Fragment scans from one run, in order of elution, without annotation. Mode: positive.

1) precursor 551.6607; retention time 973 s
M/Z, abundance
509.338, 100
298.313, 65
425.103, 53
295.122, 49
534.384, 39
535.254, 37
300.148, 37
510.422, 36
323.307, 30
343.139, 28
368.265, 28
338.350, 27
394.182, 26
237.199, 26
277.270, 25
393.142, 25
507.379, 25
522.261, 25

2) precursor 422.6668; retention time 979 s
M/Z, abundance
336.257, 100
337.250, 57
134.113, 55
195.109, 16
338.242, 15
148.166, 13
296.194, 12
350.260, 11
322.226, 9
377.171, 6
196.091, 5
351.224, 5
135.100, 5
288.251, 4
210.176, 4
294.213, 3
302.209, 3
339.207, 3

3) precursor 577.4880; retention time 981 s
M/Z, abundance
535.384, 100
295.203, 84
575.375, 75
536.364, 31
560.441, 20
253.127, 19
237.142, 15
558.437, 11
296.162, 11
320.190, 8
537.441, 7
195.138, 6
254.126, 6
559.360, 5
519.459, 4
312.287, 4
557.399, 4
531.399, 3

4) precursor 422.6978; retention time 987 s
M/Z, abundance
336.273, 100
134.141, 59
337.270, 53
296.251, 18
148.123, 16
351.232, 11
350.278, 10
322.236, 9
135.137, 7
338.263, 6
364.312, 3
323.200, 3
210.141, 3
297.171, 2
365.171, 2
352.368, 2
195.090, 2
377.169, 2

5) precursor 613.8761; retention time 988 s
M/Z, abundance
577.404, 100
578.372, 40
519.380, 17
331.156, 8
520.341, 8
295.191, 5
579.369, 4
597.372, 3
415.341, 3
521.452, 3
333.219, 2

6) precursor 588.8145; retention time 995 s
M/Z, abundance
338.303, 100
336.294, 86
337.281, 23
339.320, 21
322.340, 17
262.204, 10
295.333, 10
320.329, 9
266.299, 7
264.290, 5
587.290, 4
250.230, 4
333.209, 4
355.314, 4
308.279, 3
180.116, 3
340.282, 3
569.367, 3

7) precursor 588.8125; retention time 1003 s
M/Z, abundance
338.313, 100
336.316, 80
339.316, 29
264.326, 18
295.299, 18
337.279, 15
322.315, 12
519.325, 7
393.167, 7
266.237, 5
302.351, 4
571.339, 4
572.314, 4
320.294, 4
250.224, 4
531.246, 4
573.276, 4
335.136, 4

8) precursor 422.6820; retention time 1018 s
M/Z, abundance
336.281, 100
337.273, 30
195.100, 16
322.270, 15
148.130, 10
351.305, 8
377.295, 8
350.357, 7
134.163, 6
296.201, 5
162.200, 4
364.289, 4
338.214, 4
376.737, 3
365.261, 3
323.251, 3
239.127, 2
378.272, 2

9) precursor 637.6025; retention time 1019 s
M/Z, abundance
325.165, 100
635.464, 56
579.396, 46
355.153, 25
326.156, 13
311.194, 12
299.172, 11
411.267, 10
553.350, 10
353.260, 10
566.377, 8
343.179, 7
521.331, 6
439.368, 6
431.203, 5
297.069, 5
412.322, 5
594.330, 5

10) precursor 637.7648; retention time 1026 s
M/Z, abundance
325.115, 100
635.495, 45
299.217, 22
326.174, 21
553.180, 20
411.312, 19
579.392, 18
565.430, 16
311.117, 14
355.239, 14
375.237, 13
493.287, 12
618.445, 12
620.375, 11
521.312, 10
633.398, 10
431.213, 9
392.678, 8

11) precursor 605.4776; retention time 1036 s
M/Z, abundance
269.220, 100
603.366, 85
586.492, 53
588.475, 31
517.489, 26
587.291, 25
541.339, 23
559.290, 19
310.229, 19
587.529, 18
560.180, 18
585.160, 16
352.221, 13
255.188, 12
542.359, 12
293.158, 12
241.164, 12
338.319, 11

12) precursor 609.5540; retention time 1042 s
M/Z, abundance
355.088, 100
607.435, 83
354.390, 45
367.251, 30
592.524, 26
591.318, 26
601.367, 23
607.588, 22
297.221, 20
439.780, 20
562.472, 18
268.999, 18
453.309, 18
545.223, 17
356.051, 16
336.138, 16
563.392, 15
409.164, 15

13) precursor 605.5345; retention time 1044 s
M/Z, abundance
603.388, 100
586.532, 76
588.522, 36
352.253, 32
437.230, 31
269.216, 30
518.475, 29
587.251, 28
433.288, 26
517.419, 25
585.699, 23
557.401, 23
559.315, 22
587.958, 22
587.517, 20
487.233, 19
600.265, 18
582.766, 17

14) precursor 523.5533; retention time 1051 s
M/Z, abundance
504.350, 100
506.443, 79
306.843, 70
478.234, 64
299.189, 51
498.712, 51
447.107, 46
505.170, 43
330.731, 43
520.837, 42
476.167, 42
506.702, 41
513.517, 38
459.210, 37
283.230, 36
425.285, 35
380.398, 35
471.320, 34

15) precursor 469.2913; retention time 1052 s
M/Z, abundance
339.176, 100
300.263, 51
406.281, 50
328.172, 44
385.256, 42
341.204, 37
420.272, 31
385.759, 31
399.231, 30
337.219, 29
467.177, 28
329.206, 28
283.203, 27
413.218, 26
434.314, 24
378.223, 24
300.742, 24
386.249, 23

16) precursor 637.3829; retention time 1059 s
M/Z, abundance
635.451, 100
355.276, 16
617.522, 16
618.508, 14
313.261, 10
601.372, 10
375.250, 9
381.362, 6
593.472, 6
621.099, 6
595.462, 6
523.229, 6
614.972, 6
592.401, 6
620.223, 6
384.208, 6
538.474, 5
507.682, 5

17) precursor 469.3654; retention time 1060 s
M/Z, abundance
339.144, 100
328.223, 83
428.244, 71
335.213, 68
451.233, 61
341.209, 53
434.201, 53
413.253, 52
340.172, 51
300.280, 50
385.257, 48
329.161, 48
328.664, 47
405.198, 46
385.722, 43
427.785, 43
198.958, 40
171.024, 40

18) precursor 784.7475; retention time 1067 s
M/Z, abundance
767.550, 100
722.342, 83
778.445, 76
725.862, 69
469.196, 63
502.323, 53
641.866, 53
741.028, 51
765.576, 50
722.624, 48
769.584, 48
763.726, 47
724.543, 44
750.154, 43
781.671, 42
747.588, 41
755.683, 41
504.346, 41

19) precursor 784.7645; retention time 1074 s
M/Z, abundance
502.294, 100
765.432, 81
599.363, 78
395.087, 67
778.364, 60
522.380, 47
782.581, 45
781.557, 43
517.522, 43
511.291, 40
772.553, 39
523.393, 36
755.061, 36
737.266, 36
720.245, 35
601.448, 33
594.217, 31
739.409, 30

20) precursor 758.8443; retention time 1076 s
M/Z, abundance
738.469, 100
756.431, 42
740.327, 42
739.564, 40
497.179, 39
755.532, 33
739.269, 33
675.584, 32
718.323, 31
685.585, 31
727.960, 31
699.304, 30
602.772, 29
712.539, 29
712.206, 28
736.613, 28
659.607, 27
641.366, 26

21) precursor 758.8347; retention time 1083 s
M/Z, abundance
738.493, 100
757.314, 56
711.812, 52
344.181, 24
756.445, 23
731.897, 22
401.265, 21
712.312, 21
696.806, 21
429.057, 20
728.644, 20
355.053, 19
737.885, 19
608.084, 19
677.022, 19
735.205, 18
739.446, 18
589.247, 18

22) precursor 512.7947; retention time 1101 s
M/Z, abundance
511.174, 100
492.896, 45
494.684, 38
493.508, 36
494.337, 34
485.229, 33
504.580, 31
413.351, 31
493.302, 30
503.796, 27
505.505, 26
494.979, 26
455.301, 25
485.666, 25
489.499, 25
489.822, 24
488.150, 23
496.137, 23

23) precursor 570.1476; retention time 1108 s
M/Z, abundance
361.866, 100
512.670, 15
362.901, 15
510.687, 8
525.795, 7
378.846, 7
552.738, 5
363.880, 5
543.584, 4
480.579, 4
531.079, 4
530.616, 4
511.654, 4
532.230, 4
529.565, 3
513.335, 3
472.077, 3
529.115, 3

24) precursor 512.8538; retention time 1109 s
M/Z, abundance
511.170, 100
496.110, 59
471.654, 55
493.876, 50
492.089, 46
493.395, 45
495.687, 44
503.401, 42
455.148, 41
491.172, 40
481.227, 40
495.415, 38
505.762, 37
503.601, 37
490.479, 36
496.514, 36
494.558, 33
492.446, 32

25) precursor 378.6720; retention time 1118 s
M/Z, abundance
278.904, 100
320.848, 83
268.948, 80
332.860, 79
322.016, 33
274.934, 27
253.182, 26
327.052, 25
360.818, 24
334.171, 23
269.111, 23
349.953, 21
293.133, 21
321.740, 20
336.202, 20
317.135, 20
356.054, 19
362.129, 18

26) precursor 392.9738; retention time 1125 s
M/Z, abundance
149.049, 100
268.104, 93
349.843, 70
346.922, 67
340.090, 56
373.121, 54
345.890, 50
376.195, 49
265.113, 48
251.079, 46
329.796, 43
113.102, 42
347.905, 41
377.428, 40
330.009, 40
269.061, 37
364.772, 37
269.236, 35

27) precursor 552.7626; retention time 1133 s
M/Z, abundance
361.868, 100
471.725, 27
495.746, 24
362.859, 22
529.319, 21
523.161, 20
531.491, 19
493.516, 18
490.043, 18
500.200, 18
506.720, 18
479.230, 18
534.451, 17
533.725, 17
479.710, 17
507.832, 16
474.229, 16
455.146, 16

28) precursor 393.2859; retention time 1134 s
M/Z, abundance
371.787, 100
346.064, 96
268.184, 95
363.773, 88
377.353, 85
281.168, 81
376.406, 77
381.711, 67
347.847, 57
366.781, 55
351.095, 54
368.779, 53
293.183, 48
350.771, 48
370.045, 46
292.952, 45
390.784, 44
250.122, 43

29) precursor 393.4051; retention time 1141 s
M/Z, abundance
376.172, 100
281.191, 99
268.190, 85
251.104, 77
347.932, 62
369.940, 57
353.178, 56
370.831, 55
265.053, 51
376.390, 46
242.928, 44
263.209, 43
282.090, 42
289.309, 42
319.253, 41
333.928, 40
199.178, 40
269.048, 39

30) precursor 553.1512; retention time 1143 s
M/Z, abundance
478.584, 100
472.459, 57
523.337, 48
479.829, 39
544.428, 37
493.897, 33
473.113, 31
456.086, 30
531.209, 30
532.928, 23
530.647, 19
318.709, 19
361.944, 18
521.271, 16
535.960, 14
447.833, 12
517.335, 12
527.866, 12

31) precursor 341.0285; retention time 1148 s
M/Z, abundance
265.223, 100
201.116, 42
137.180, 30
151.154, 28
247.182, 26
285.198, 23
267.990, 20
267.229, 19
235.991, 18
324.835, 16
323.241, 16
177.178, 16
111.960, 15
266.959, 15
124.147, 11
295.802, 11
255.147, 11
299.865, 9

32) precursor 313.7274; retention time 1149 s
M/Z, abundance
257.295, 100
282.147, 83
272.186, 52
297.086, 47
267.209, 42
133.084, 36
103.064, 36
295.107, 35
291.865, 29
279.241, 28
118.084, 25
255.991, 24
296.759, 24
239.217, 22
243.084, 21
217.272, 20
277.208, 17
311.771, 17

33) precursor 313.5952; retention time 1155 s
M/Z, abundance
258.169, 100
165.116, 88
159.959, 88
296.303, 77
239.244, 64
103.112, 59
257.186, 59
267.209, 58
112.842, 34
264.302, 30
256.960, 28
121.084, 28
237.147, 27
276.960, 26
281.895, 24
239.016, 23
253.206, 9
295.104, 7

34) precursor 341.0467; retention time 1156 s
M/Z, abundance
202.116, 100
151.116, 84
265.055, 79
233.046, 71
183.084, 66
322.240, 58
305.178, 44
159.209, 37
177.178, 35
294.822, 31
293.896, 30
136.115, 29
251.240, 25
325.397, 21
247.145, 18
285.272, 17
295.802, 16
189.141, 8

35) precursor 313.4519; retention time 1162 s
M/Z, abundance
124.869, 100
257.228, 75
295.959, 34
267.209, 31
199.991, 30
228.116, 25
137.084, 14
293.959, 14
292.897, 14
173.115, 11
216.083, 10
123.114, 9
268.959, 8
207.113, 6
109.016, 6
199.176, 6
205.236, 5
248.955, 5

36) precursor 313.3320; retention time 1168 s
M/Z, abundance
295.242, 100
257.191, 75
284.209, 36
171.022, 16
308.871, 15
122.960, 13
280.147, 13
276.272, 12
302.209, 11
253.959, 11
137.061, 9
269.866, 6
153.083, 6
278.177, 6
251.958, 6
268.771, 6
268.205, 5
289.737, 5

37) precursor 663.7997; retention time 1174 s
M/Z, abundance
607.284, 100
608.294, 52
551.222, 30
495.206, 26
552.370, 17
609.132, 12
608.791, 9
553.210, 7
606.843, 7
617.601, 6
611.242, 5
640.991, 4
496.171, 4
630.564, 4
641.742, 4
642.651, 4
551.393, 3
593.554, 3

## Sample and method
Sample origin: Fungi
Mass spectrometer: amaZon X
Preparation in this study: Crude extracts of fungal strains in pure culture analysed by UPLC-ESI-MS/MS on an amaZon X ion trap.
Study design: Crude extracts of many fungal strains isolated from plant root endosphere were profiled by UPLC-ESI-MS/MS for chemotaxonomy. Each run is a different strain in pure culture.
Sample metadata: method: UPLC-ESI-MS/MS, amaZon X; material: crude extract of pure fungal culture; setting: root endosphere isolate
Dataset: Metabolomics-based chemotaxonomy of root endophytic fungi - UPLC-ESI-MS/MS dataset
